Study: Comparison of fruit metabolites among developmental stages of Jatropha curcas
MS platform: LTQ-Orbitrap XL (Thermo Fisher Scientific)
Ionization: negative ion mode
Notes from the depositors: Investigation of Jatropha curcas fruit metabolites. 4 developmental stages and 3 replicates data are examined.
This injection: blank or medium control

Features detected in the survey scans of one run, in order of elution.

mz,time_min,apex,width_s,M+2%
407.250,51.55,5.2e4,29,-
648.344,51.55,4.5e4,50,-
717.597,51.55,3.8e4,27,-
327.856,51.55,3.1e4,14,-
300.262,51.55,3.0e4,14,-
1177.776,51.58,5.3e4,138,-
835.353,51.58,4.9e4,47,-
1221.818,51.58,4.6e4,29,-
775.558,51.58,4.5e4,23,-
220.966,51.58,4.4e4,56,-
828.584,51.58,3.8e4,34,-
471.272,51.58,3.2e4,23,-
577.036,51.61,5.5e4,9,-
1085.820,51.61,5.4e4,90,-
1412.084,51.61,4.3e4,29,-
690.589,51.61,3.9e4,11,-
747.472,51.61,3.4e4,11,-
725.532,51.64,5.2e4,32,-
443.259,51.64,3.7e4,14,-
755.559,51.64,3.5e4,21,-
903.562,51.64,3.1e4,47,-
891.360,51.64,3.0e4,11,-
489.245,51.67,4.5e4,30,-
451.291,51.67,4.3e4,38,-
625.255,51.67,4.2e4,16,-
577.097,51.70,5.8e4,13,-
784.404,51.70,4.5e4,41,-
1010.579,51.70,4.2e4,25,-
755.397,51.70,3.6e4,23,-
348.095,51.73,6.1e4,32,-
699.217,51.73,5.4e4,72,-
441.931,51.73,5.1e4,20,-
577.115,51.73,4.3e4,22,-
642.572,51.73,3.5e4,13,-
723.525,51.73,2.9e4,7,-
577.193,51.76,5.3e4,7,-
369.240,51.76,5.0e4,34,-
552.257,51.76,4.9e4,81,-
700.293,51.76,4.4e4,34,-
837.612,51.76,3.9e4,36,-
